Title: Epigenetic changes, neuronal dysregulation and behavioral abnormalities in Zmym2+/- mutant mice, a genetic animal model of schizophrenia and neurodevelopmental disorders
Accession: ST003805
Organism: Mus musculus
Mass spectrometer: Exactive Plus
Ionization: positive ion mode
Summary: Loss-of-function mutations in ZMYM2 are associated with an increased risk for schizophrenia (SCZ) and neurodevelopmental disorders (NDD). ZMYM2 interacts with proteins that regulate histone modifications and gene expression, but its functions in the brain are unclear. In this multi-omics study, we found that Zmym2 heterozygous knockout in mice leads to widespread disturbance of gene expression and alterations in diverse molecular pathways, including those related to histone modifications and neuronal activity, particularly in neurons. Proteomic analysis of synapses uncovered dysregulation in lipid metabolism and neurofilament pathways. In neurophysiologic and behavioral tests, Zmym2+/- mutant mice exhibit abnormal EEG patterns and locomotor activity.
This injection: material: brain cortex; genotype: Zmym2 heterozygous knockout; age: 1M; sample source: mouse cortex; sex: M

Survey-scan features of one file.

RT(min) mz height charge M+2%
4.73 339.289 1.7e5 1 -
4.73 456.368 1.7e5 1 -
4.73 440.373 1.2e5 1 -
4.73 267.268 9.2e4 - -
4.73 298.274 7.8e4 - -
4.74 314.269 1.0e5 - -
4.74 245.132 9.2e4 - -
4.74 328.321 5.6e5 1 -
4.74 393.222 1.3e5 - -
4.75 350.303 3.6e5 1 -
4.75 410.213 3.2e5 1 -
4.75 229.216 3.1e5 1 -
4.75 307.261 1.3e5 1 -
4.75 387.206 1.2e5 - -
4.75 404.196 9.3e4 - -
4.75 243.232 8.9e4 - -
4.75 310.310 1.5e5 1 -
4.75 495.190 1.0e5 - -
4.75 395.316 8.4e4 - -
4.76 283.311 2.7e5 1 -
4.76 526.411 9.8e4 1 -
4.77 393.253 1.4e5 1 -
4.77 520.340 5.0e5 1 7
4.77 250.086 2.6e5 1 -
4.77 362.211 1.2e5 1 -
4.78 379.238 7.5e5 1 -
4.78 384.193 1.6e5 1 -
4.78 370.368 7.8e4 - -
4.78 283.263 3.9e5 1 -
4.79 395.277 1.1e5 - -
4.79 323.256 1.8e5 - -
4.79 384.260 1.5e5 - -
4.79 265.252 1.5e5 1 -
4.79 253.214 1.3e5 - -
4.79 720.489 9.2e4 1 -
4.80 342.337 8.3e4 - -
4.80 732.546 7.5e4 - -
4.81 275.086 2.3e5 1 -
4.81 340.284 1.6e5 1 -
4.81 676.463 1.3e5 1 -
4.81 423.308 1.2e5 - -
4.81 736.521 1.1e5 - -
4.81 331.149 1.1e5 - -
4.81 467.279 8.9e4 - -
4.82 518.322 4.0e5 1 -
4.82 644.494 2.1e5 1 -
4.82 692.494 1.4e5 1 -
4.82 574.374 8.0e4 - -
4.82 523.246 2.9e5 1 -
4.82 648.468 2.3e5 1 -
4.82 632.437 2.2e5 1 -
4.82 292.284 1.5e5 - -
4.82 688.521 1.4e5 1 -
4.82 558.379 1.3e5 1 -
4.82 351.180 1.0e5 - -
4.82 360.347 8.5e4 - -
4.82 275.258 6.4e5 1 -
4.82 556.442 5.8e5 1 -
4.82 337.201 5.0e5 1 -
4.82 560.416 4.6e5 1 -
4.82 600.468 3.3e5 1 -
4.82 554.288 1.8e5 1 -
4.82 584.395 1.7e5 1 -
4.82 411.311 1.3e5 - -
4.82 530.348 9.7e4 - -
4.82 457.400 9.1e4 1 -
4.82 402.321 7.5e4 - -
4.83 319.284 6.9e5 1 -
4.83 336.311 6.8e5 1 -
4.83 384.311 6.5e5 1 -
4.83 516.390 5.6e5 1 -
4.83 363.310 3.9e5 1 -
4.83 327.289 3.3e5 1 -
4.83 402.394 3.1e5 1 -
4.83 604.442 3.1e5 1 -
4.83 588.411 3.1e5 1 -
4.83 344.316 1.4e5 - -
4.83 454.293 1.4e5 - -
4.83 407.337 1.2e5 - -
4.83 306.300 9.8e4 - -
4.83 385.295 8.4e4 - -
4.83 288.922 7.9e4 - -
4.83 335.256 1.6e5 - -
4.83 295.263 1.2e5 - -
4.84 312.362 6.8e5 1 -
4.84 544.384 3.3e5 1 -
4.84 243.942 7.7e4 - -
4.84 528.311 7.3e4 - -
4.84 327.253 2.3e5 1 -
4.84 302.938 1.0e5 - -
4.84 377.266 8.8e4 - -
4.85 500.358 4.5e5 1 -
4.85 411.172 1.0e5 - -
4.85 337.274 7.8e4 - -
4.85 530.288 8.6e4 - -
4.85 444.299 7.8e4 - -
4.86 456.332 4.7e5 1 -
4.86 252.045 2.9e5 - -
4.86 367.245 2.8e5 1 -
4.86 242.248 1.6e5 - -
4.86 355.285 1.5e5 - -
4.86 286.274 1.1e5 - -
4.86 333.279 1.0e5 - -
4.86 226.951 7.6e4 - -
4.86 369.300 3.4e5 1 -
4.86 351.290 1.8e5 1 -
4.86 399.358 6.6e5 1 -
4.86 421.341 2.4e5 1 -
4.86 270.977 7.3e4 - -
4.87 236.059 7.3e4 - -
4.88 412.305 3.0e5 1 -
4.88 358.241 4.5e5 1 -
4.88 370.332 1.5e5 1 -
4.88 488.325 1.1e5 - -
4.88 546.356 1.0e5 - -
4.89 385.178 1.4e5 1 -
4.89 353.305 1.8e5 1 -
4.89 363.196 1.3e5 1 -
4.89 368.279 7.6e4 - -
4.90 340.321 1.0e5 - -
4.91 452.395 7.3e4 - -
4.92 269.247 3.0e5 1 -
4.92 309.240 1.4e5 - -
4.92 532.351 9.7e4 - -
4.93 352.321 5.5e5 1 -
4.93 374.303 2.5e5 1 -
4.94 237.221 1.4e5 - -
4.94 255.232 2.4e5 1 -
4.94 586.309 2.1e5 - -
4.94 272.258 1.6e5 - -
4.94 277.214 1.1e5 - -
4.94 324.289 1.1e5 - -
4.94 603.299 3.9e5 1 -
4.94 478.328 9.6e4 - -
4.94 580.293 8.3e4 - -
4.94 554.392 7.5e4 - -
4.95 414.358 2.4e5 - -
4.95 534.297 1.5e5 1 -
4.95 434.311 1.2e5 - -
4.96 587.312 7.6e4 - -
4.96 300.290 3.1e5 1 -
4.96 360.311 8.1e4 - -
4.97 357.300 2.0e5 1 -
4.97 369.384 1.8e5 1 -
4.97 476.275 1.6e5 - -
4.97 322.271 1.2e5 - -
4.97 402.216 1.0e5 - -
4.97 498.257 8.1e4 - -
4.97 346.295 1.8e5 1 41
4.97 343.284 1.6e5 1 -
4.97 372.290 9.1e4 1 -
4.98 351.251 3.1e5 1 -
4.98 315.253 2.2e5 1 -
4.98 329.269 1.6e5 - -
4.98 280.264 1.4e5 - -
4.98 384.384 1.2e5 1 -
4.98 325.273 8.1e4 - -
4.98 464.358 2.7e5 1 -
4.98 344.352 2.2e5 1 -
4.99 546.357 1.3e5 1 -
4.99 270.315 1.0e5 - -
4.99 352.282 7.4e4 - -
5.00 544.338 3.5e5 1 -
5.01 366.298 1.4e5 1 -
5.01 236.059 7.5e4 - -
5.01 430.389 5.3e5 1 -
5.01 400.379 2.5e5 1 -
5.02 480.309 6.8e5 1 5
5.02 502.291 7.4e4 - -
5.02 355.224 2.7e5 1 -
5.02 223.064 2.1e5 - -
5.02 344.316 1.4e5 1 -
5.02 702.536 8.8e4 1 -
5.02 455.277 8.2e4 - -
5.03 299.258 7.0e5 1 -
5.03 425.287 6.3e5 1 -
5.03 461.358 5.1e5 1 -
5.03 552.333 4.7e5 1 -
5.03 434.347 2.9e5 1 -
5.03 334.295 2.3e5 1 -
5.03 450.321 2.2e5 1 -
5.03 372.384 1.0e5 - -
5.03 348.311 1.4e5 1 -
5.03 655.513 7.9e4 1 -
5.04 425.266 2.9e5 1 -
5.04 490.337 8.0e4 - -
5.04 392.313 1.9e5 1 -
5.04 614.484 1.6e5 - -
5.04 658.510 1.2e5 - -
5.04 311.295 1.0e5 - -
5.04 571.461 8.3e4 - -
5.05 336.326 4.6e5 - -
5.05 384.347 8.1e4 - -
5.05 376.318 3.6e5 - -
5.06 443.244 1.4e5 1 -
5.06 337.329 1.2e5 - -
5.06 401.266 7.7e5 1 4
5.06 379.284 1.7e5 1 -
5.06 330.300 1.6e5 1 -
5.06 438.289 1.1e5 - -
